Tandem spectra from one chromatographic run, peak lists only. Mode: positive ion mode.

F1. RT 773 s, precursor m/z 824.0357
70.066 20
98.060 5
152.069 5
169.095 4
252.232 49
253.238 5
266.248 25
280.228 100
281.235 7
294.243 56
295.248 5
351.265 27
352.271 8
365.282 15
395.290 76
396.293 14
409.306 33
410.308 5
800.959 4
801.004 11
801.508 10
824.038 9

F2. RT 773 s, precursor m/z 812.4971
70.066 14
152.072 5
201.132 5
252.232 47
266.248 25
267.251 8
280.227 71
281.231 15
294.243 50
295.247 7
351.263 20
365.280 15
395.290 100
396.293 26
409.306 59
410.311 17
502.301 5
792.497 14
801.506 51
802.009 24
802.509 14
812.497 55

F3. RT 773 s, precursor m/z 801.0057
70.066 5
152.071 3
201.136 3
252.232 32
253.236 3
266.248 18
280.227 47
281.230 5
294.242 26
295.247 2
351.264 17
365.280 9
395.290 100
396.294 21
409.306 60
410.310 12
488.283 2
502.298 6
792.001 7
792.502 6
793.003 2
801.005 31

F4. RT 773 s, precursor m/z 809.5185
70.066 8
152.071 7
252.232 41
266.247 38
280.227 75
281.231 8
294.243 58
295.247 7
351.264 22
365.280 18
395.290 100
396.293 13
409.306 99
410.310 16
502.299 8
792.000 9
792.503 9
801.006 71
801.508 65
802.010 27
802.512 7
808.015 10

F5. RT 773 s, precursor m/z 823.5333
70.066 10
98.061 3
152.070 4
252.233 53
253.235 6
266.248 20
280.227 100
281.231 9
294.244 42
295.248 4
351.263 28
365.279 16
367.295 4
395.291 98
396.295 8
409.307 38
410.318 3
423.320 4
801.006 13
801.507 9
802.017 3
823.530 14

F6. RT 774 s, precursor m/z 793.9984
70.066 12
152.071 3
252.233 30
253.234 3
266.246 12
280.227 47
281.232 4
294.243 12
295.246 3
351.264 12
352.265 2
365.281 3
395.290 100
396.293 19
409.306 30
410.317 5
502.299 3

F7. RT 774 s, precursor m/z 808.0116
70.066 7
152.071 7
252.232 38
266.248 35
280.227 60
294.243 57
295.246 7
351.264 19
365.280 17
395.291 80
396.294 13
409.306 100
410.310 16
423.321 7
502.299 8
792.002 10
792.503 9
801.007 67
801.508 65
802.011 27
802.510 9
808.017 11

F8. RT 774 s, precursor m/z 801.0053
70.066 6
152.071 3
252.232 33
253.236 3
266.247 17
280.227 48
281.231 5
294.243 28
295.247 3
351.264 18
352.266 2
365.281 9
395.290 100
396.294 19
409.306 55
410.310 12
488.283 3
502.297 6
792.001 8
792.502 7
793.005 3
801.005 34

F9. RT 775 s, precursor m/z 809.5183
70.065 7
252.232 36
266.248 30
280.227 64
281.231 8
294.242 54
295.246 8
351.264 19
365.280 17
395.290 75
396.294 12
409.305 100
410.310 15
423.321 6
502.298 6
792.001 10
792.503 11
801.005 61
801.507 53
802.010 23
802.510 9
808.014 10

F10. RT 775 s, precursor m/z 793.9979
70.065 17
98.061 2
100.040 2
152.073 3
201.128 3
252.231 35
253.237 3
266.249 13
280.227 55
281.229 5
294.242 12
351.263 9
352.270 3
365.276 2
395.290 100
396.294 11
409.306 21
410.306 2
502.300 4

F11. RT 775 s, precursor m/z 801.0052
70.065 5
152.070 4
252.232 32
253.235 3
266.247 16
280.227 46
281.231 5
294.242 25
295.245 3
351.264 18
365.280 9
395.290 100
396.293 19
409.306 59
410.309 9
502.298 6
792.000 8
792.500 7
793.003 3
801.004 34

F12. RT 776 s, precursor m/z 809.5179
70.065 7
252.232 26
266.248 28
280.227 48
281.231 5
294.242 53
295.246 7
351.264 15
365.280 16
395.290 66
396.294 8
409.306 100
410.309 18
423.321 6
502.298 8
792.002 7
792.503 6
801.005 47
801.508 44
802.010 17
802.514 5
808.014 11

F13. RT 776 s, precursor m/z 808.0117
70.066 5
152.071 4
252.232 19
266.247 31
280.227 32
294.242 50
295.247 6
351.264 8
365.279 15
395.290 50
396.293 8
409.306 100
410.310 17
423.321 8
502.296 5
792.000 5
792.502 5
801.004 41
801.507 36
802.008 18
802.510 5
808.014 13

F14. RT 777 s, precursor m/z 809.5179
70.066 6
152.071 5
252.233 22
266.248 34
280.227 38
294.243 56
295.247 6
351.265 10
365.280 19
395.290 46
396.293 7
409.306 100
410.310 19
423.323 5
502.299 5
792.003 5
792.504 6
801.007 33
801.509 33
802.010 12
802.511 4
808.018 10

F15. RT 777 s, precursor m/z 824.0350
70.065 15
152.069 5
201.134 5
252.232 52
266.248 27
267.251 3
280.227 100
281.230 7
294.243 61
295.246 4
351.264 29
365.278 12
367.295 3
395.291 54
396.298 9
409.308 40
410.288 3
410.313 5
423.330 3
801.003 8
801.500 9
824.028 5

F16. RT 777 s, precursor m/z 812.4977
70.066 14
152.072 6
252.232 41
266.248 29
267.250 6
280.227 72
281.231 13
294.243 69
295.246 11
351.265 14
365.278 21
395.291 100
396.294 29
409.305 94
410.310 27
792.504 8
801.508 56
802.011 30
802.509 17
808.012 16
808.518 7
812.498 57

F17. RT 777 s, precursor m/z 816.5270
70.066 8
266.247 39
267.253 4
280.225 2
294.243 70
295.249 5
308.260 5
365.281 22
366.282 4
381.311 4
395.293 3
409.306 100
410.308 17
423.324 5
799.007 4
808.011 20
808.514 19
809.012 6
809.512 2

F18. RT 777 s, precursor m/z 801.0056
70.065 6
152.071 3
201.135 2
252.232 33
253.235 3
266.247 21
267.251 2
280.227 46
281.229 6
294.242 32
295.245 4
351.264 17
365.280 12
395.290 100
396.293 18
409.306 72
410.309 13
502.298 7
792.000 9
792.502 8
793.003 3
801.004 38

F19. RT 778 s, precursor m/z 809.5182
70.066 4
152.071 5
252.232 15
266.248 32
280.227 25
294.242 54
295.247 5
351.265 7
365.280 18
395.291 32
396.294 5
409.306 100
410.310 18
423.321 7
502.298 6
792.002 5
792.502 3
799.009 3
801.005 27
801.508 25
802.008 10
808.013 15

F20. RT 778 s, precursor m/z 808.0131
70.065 5
152.071 4
252.232 11
266.248 34
267.251 3
280.227 21
294.243 54
295.246 7
308.258 3
351.264 6
365.280 18
395.290 27
396.294 5
409.306 100
410.309 19
423.322 8
502.300 7
799.007 4
801.005 22
801.506 23
802.008 11
808.014 16

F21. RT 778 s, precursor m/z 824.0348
70.065 23
152.072 11
252.233 54
253.236 4
266.248 37
280.227 100
281.228 6
294.243 53
295.247 5
351.266 22
352.273 6
365.282 12
395.290 70
396.263 4
396.295 12
409.305 56
410.316 4
800.954 8
801.005 16
801.508 11
801.970 4
824.034 19

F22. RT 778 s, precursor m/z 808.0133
70.066 4
152.070 4
252.232 9
266.248 30
267.251 4
280.227 13
294.243 50
295.247 7
351.264 5
365.280 19
395.291 20
396.294 4
409.306 100
410.310 19
423.322 8
502.300 4
799.009 3
799.514 3
801.008 20
801.509 19
802.009 9
808.014 15

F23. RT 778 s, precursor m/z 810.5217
70.065 4
152.070 5
252.232 13
266.248 34
267.251 5
280.227 23
294.243 54
295.246 8
351.264 6
365.280 17
395.291 29
396.294 4
409.306 100
410.310 22
423.322 7
502.298 6
801.005 24
801.506 30
802.008 10
808.013 7
808.515 10
809.017 7

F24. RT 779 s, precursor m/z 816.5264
70.066 10
201.133 3
266.248 54
267.252 5
280.229 2
280.265 3
294.243 93
295.246 8
308.258 6
365.279 29
366.281 3
381.310 3
409.306 100
410.310 20
423.324 6
502.297 4
799.005 4
799.509 3
808.012 20
808.515 21
809.014 7
809.517 3

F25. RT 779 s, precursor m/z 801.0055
70.065 6
152.071 5
252.232 27
266.248 31
267.251 3
280.227 41
281.230 5
294.242 46
295.246 5
351.264 17
365.280 17
395.290 94
396.292 16
409.306 100
410.309 19
423.320 4
488.281 2
502.299 8
792.001 10
792.501 8
793.001 3
801.004 45

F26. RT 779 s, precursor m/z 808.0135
70.066 4
152.071 3
252.233 5
266.248 32
267.252 4
280.227 9
294.243 49
295.246 6
308.259 4
351.265 3
365.280 19
395.291 12
409.306 100
410.309 23
423.321 11
502.299 6
799.008 3
799.512 3
801.005 17
801.507 16
802.009 6
808.014 16

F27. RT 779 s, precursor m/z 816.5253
70.066 5
152.071 4
266.248 42
267.253 4
294.243 71
295.246 8
308.259 4
365.281 23
366.281 3
379.295 2
409.306 100
410.310 16
423.322 5
502.298 4
799.007 6
799.509 7
808.014 49
808.516 46
809.018 20
809.520 6

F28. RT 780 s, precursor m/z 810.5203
70.065 5
152.071 3
252.232 5
266.248 33
267.251 5
280.227 7
294.243 50
295.247 8
308.259 3
365.280 19
366.283 3
395.291 10
409.306 100
410.309 24
423.322 7
502.298 6
801.005 12
801.507 14
802.009 5
808.014 8
808.514 9
809.016 7

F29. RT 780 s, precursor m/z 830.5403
70.065 11
152.070 4
252.229 3
266.248 40
267.251 4
280.207 2
280.228 2
280.264 3
294.243 100
295.245 8
308.256 3
365.280 27
366.285 6
381.306 3
395.290 3
409.307 60
410.309 10
423.324 3

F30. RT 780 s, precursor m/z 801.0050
70.066 5
152.071 3
201.135 3
252.232 14
266.248 32
267.252 4
280.227 20
294.243 47
295.247 5
351.264 7
365.280 18
395.291 46
396.295 7
409.306 100
410.310 22
423.321 5
502.299 9
792.001 8
792.506 6
793.005 3
801.007 32

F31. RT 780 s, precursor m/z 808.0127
70.066 3
152.071 3
252.233 2
266.248 35
267.252 4
280.227 4
294.243 47
295.246 6
308.257 4
365.280 19
366.284 3
395.290 5
409.306 100
410.309 21
423.321 9
502.298 6
799.011 3
799.510 4
801.005 10
801.508 10
802.008 4
808.013 18

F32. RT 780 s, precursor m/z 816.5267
70.066 3
152.071 4
266.248 41
267.251 4
294.243 83
295.246 7
308.259 2
365.281 22
366.281 3
409.306 100
410.311 15
423.321 5
502.299 3
799.010 8
799.512 7
800.012 4
808.014 56
808.516 52
809.017 26
809.518 8

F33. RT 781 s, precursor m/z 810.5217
70.065 3
152.071 3
266.248 34
267.252 5
280.227 3
294.243 47
295.246 9
308.258 3
365.280 19
366.283 4
395.291 5
409.306 100
410.310 26
411.314 2
423.322 7
502.299 5
801.005 8
801.507 10
802.008 3
808.013 9
808.514 10
809.016 9

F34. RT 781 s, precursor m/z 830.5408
70.066 7
152.072 4
266.248 52
267.251 6
294.243 100
295.247 15
308.259 5
365.281 38
366.284 4
379.297 2
409.306 65
410.310 14
423.317 3
502.296 2
830.544 4

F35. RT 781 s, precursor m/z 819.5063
70.066 10
152.071 4
201.136 3
266.248 52
267.251 8
294.243 90
295.246 17
365.280 27
366.281 8
409.306 100
410.309 31
411.316 3
423.323 3
502.299 3
799.511 5
800.014 3
801.009 5
801.503 3
808.516 30
809.016 14
809.519 9
819.506 35

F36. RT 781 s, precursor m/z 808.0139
70.065 3
152.071 2
266.248 32
267.251 4
294.243 47
295.246 7
308.259 2
365.279 20
366.283 3
409.306 100
410.309 22
423.322 5
502.298 6
799.009 4
799.511 3
801.005 8
801.506 9
802.009 4
808.013 18

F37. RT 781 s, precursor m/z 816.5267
70.065 4
152.071 3
266.248 44
267.252 5
294.243 78
295.247 8
308.258 4
365.280 27
366.281 3
409.306 100
410.309 15
423.321 3
502.298 4
799.009 7
799.510 6
800.014 2
808.014 52
808.516 50
809.016 21
809.516 7

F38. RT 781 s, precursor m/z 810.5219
70.066 4
152.071 3
266.248 33
267.252 5
294.243 48
295.246 9
365.280 21
366.283 4
409.306 100
410.309 27
411.313 2
423.321 4
502.298 6
799.007 2
801.005 7
801.506 9
802.008 3
808.012 9
808.514 11
809.015 7

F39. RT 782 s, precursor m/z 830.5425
70.066 10
152.070 4
266.248 48
267.254 7
294.243 100
295.247 11
365.280 30
366.285 5
381.314 3
409.307 65
410.310 11
423.315 2
502.301 2
808.015 3
808.513 2
830.541 7

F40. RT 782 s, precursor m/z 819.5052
70.066 7
152.070 2
266.248 42
267.251 6
294.243 64
295.246 12
365.280 21
366.285 5
409.306 100
410.309 28
411.312 3
502.298 3
799.514 4
800.009 2
801.013 3
801.510 3
808.012 3
808.516 28
809.015 15
809.517 8
810.016 2
819.506 31

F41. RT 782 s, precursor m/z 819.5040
70.066 5
152.070 4
266.248 43
267.252 8
294.243 71
295.246 15
365.280 23
366.285 4
409.306 100
410.311 31
411.317 2
502.298 3
799.512 9
800.014 3
801.008 4
801.512 2
808.015 4
808.517 41
809.018 21
809.519 11
810.019 4
819.506 50

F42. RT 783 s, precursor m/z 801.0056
70.065 5
152.070 2
266.248 32
267.251 3
280.225 2
294.242 48
295.246 5
365.279 15
366.284 2
395.290 5
409.305 100
410.309 19
502.297 4
791.999 4
792.500 4
801.004 18

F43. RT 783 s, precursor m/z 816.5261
70.066 4
152.071 3
266.248 41
267.251 3
294.243 77
295.245 7
365.280 24
366.284 3
409.306 100
410.310 15
502.298 4
799.007 7
799.512 5
800.010 3
808.012 45
808.514 38
809.016 16
809.515 5

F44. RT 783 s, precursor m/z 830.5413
70.066 9
98.061 2
152.071 3
266.247 56
267.253 5
294.242 100
295.245 12
296.252 2
365.279 33
366.284 4
381.310 2
409.305 79
410.308 15
799.518 3
808.009 9
808.512 12
809.474 2
830.541 17

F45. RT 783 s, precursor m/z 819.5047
70.066 5
152.070 3
201.136 3
266.247 38
267.250 7
294.242 70
295.246 11
365.280 22
366.283 5
409.305 100
410.309 33
411.311 3
799.510 8
800.007 3
801.005 4
801.508 3
808.012 4
808.513 45
809.015 27
809.516 12
810.016 5
819.505 48

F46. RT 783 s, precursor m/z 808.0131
70.066 3
152.070 3
266.248 33
267.251 3
294.243 49
295.247 6
365.280 21
366.283 2
409.306 100
410.309 21
423.321 2
502.298 5
799.008 4
799.509 4
801.005 7
801.507 6
802.012 3
808.012 18

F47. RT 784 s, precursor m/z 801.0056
70.066 5
266.248 30
267.252 3
294.243 46
295.246 6
365.279 14
409.306 100
410.309 19
502.298 4
792.001 2
801.006 9

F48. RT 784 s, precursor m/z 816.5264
70.065 3
152.072 3
266.247 39
267.251 4
294.242 70
295.246 8
365.279 25
366.283 3
409.305 100
410.309 17
502.297 4
799.007 7
799.509 6
800.010 2
808.013 49
808.514 45
809.015 18
809.516 5

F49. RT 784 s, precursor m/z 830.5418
70.065 7
152.070 3
266.248 55
267.252 3
294.243 100
295.245 12
365.280 32
366.283 3
409.306 85
410.311 11
808.012 11
808.515 11
809.013 4
830.542 19

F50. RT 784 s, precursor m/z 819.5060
70.066 6
152.072 3
266.248 41
267.251 8
294.242 74
295.246 17
365.279 23
366.284 6
409.306 100
410.309 33
411.313 3
502.303 3
799.512 7
800.013 4
801.006 6
801.508 3
808.011 4
808.514 46
809.016 28
809.517 15
810.015 3
819.505 67

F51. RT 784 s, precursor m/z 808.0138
70.066 4
152.070 2
266.247 31
267.251 4
294.242 50
295.246 6
365.279 20
366.282 2
409.306 100
410.309 20
502.297 5
799.007 4
799.509 3
801.005 6
801.507 6
802.010 3
808.012 17

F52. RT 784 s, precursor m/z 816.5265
70.065 5
152.071 4
266.248 50
267.252 5
294.243 82
295.246 10
365.280 30
366.283 5
409.306 100
410.310 16
502.299 6
799.011 7
799.510 6
800.013 3
808.015 41
808.516 38
809.017 17
809.520 6

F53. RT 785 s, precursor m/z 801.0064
70.066 6
266.247 29
267.252 3
294.242 42
295.245 4
365.279 14
409.306 100
410.308 16
502.298 3
801.003 7

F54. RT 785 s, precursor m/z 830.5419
70.065 7
152.071 3
266.248 54
267.250 4
294.242 100
295.246 9
365.279 32
366.283 3
409.306 70
410.308 11
799.002 2
808.013 10
808.510 9
830.541 16

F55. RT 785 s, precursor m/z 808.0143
70.066 3
152.071 3
266.248 33
267.251 3
294.243 48
295.246 6
365.280 21
366.284 2
409.306 100
410.309 23
502.298 5
799.010 4
799.512 4
801.006 7
801.507 7
802.010 4
808.013 17

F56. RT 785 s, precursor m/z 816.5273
70.066 3
152.070 3
266.247 39
267.252 5
294.243 73
295.246 9
365.280 26
366.284 4
409.306 100
410.310 15
502.298 4
799.011 6
799.510 6
800.011 3
808.013 50
808.515 45
809.018 17
809.518 5

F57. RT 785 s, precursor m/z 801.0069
70.066 7
266.248 31
267.253 4
294.243 45
295.246 5
365.280 16
409.306 100
410.309 18
502.296 4
801.002 5

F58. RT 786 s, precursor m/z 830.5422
70.065 8
98.061 3
152.072 4
266.248 63
267.251 4
294.243 100
295.248 9
365.281 28
366.282 3
381.314 2
409.306 88
410.311 14
799.505 3
800.012 2
807.961 5
808.014 8
808.515 7
809.006 2
830.541 19

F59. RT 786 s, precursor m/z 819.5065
70.066 5
152.070 3
201.135 3
266.247 44
267.251 11
294.242 77
295.247 18
365.280 24
366.284 5
409.306 100
410.310 34
411.316 3
502.300 3
799.511 7
800.009 3
801.005 2
808.012 3
808.515 38
809.018 22
809.518 11
810.019 3
819.505 93

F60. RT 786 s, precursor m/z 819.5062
70.065 4
152.071 3
201.135 3
266.248 44
267.251 7
294.243 70
295.246 15
365.280 25
366.282 7
409.306 100
410.309 32
411.314 3
502.299 3
799.512 7
800.011 4
800.511 2
808.018 3
808.515 43
809.016 24
809.518 12
810.018 3
819.505 89

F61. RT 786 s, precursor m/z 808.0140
70.065 4
152.070 3
266.248 33
267.252 4
294.243 50
295.247 8
365.280 21
366.283 3
409.306 100
410.309 24
502.298 6
799.009 4
799.511 3
801.007 6
801.509 6
802.010 3
808.012 20

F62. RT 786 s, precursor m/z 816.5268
70.066 4
152.071 3
266.248 44
267.252 5
294.243 75
295.247 9
365.280 29
366.285 4
409.306 100
410.310 18
502.299 5
799.010 6
799.512 5
800.013 3
808.014 46
808.515 42
809.017 16
809.521 4

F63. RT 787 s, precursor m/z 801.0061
70.065 7
152.071 2
266.248 26
267.250 3
294.243 39
295.247 5
365.280 15
409.305 100
410.309 19
502.297 2
801.005 5

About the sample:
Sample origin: Streptomyces sp. BRA-346
MS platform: ESI-qQTOF Impact II
Extract: ethyl acetate crude extract
Method: positive mode UPLC-MS/MS
Medium: TSBY
Title: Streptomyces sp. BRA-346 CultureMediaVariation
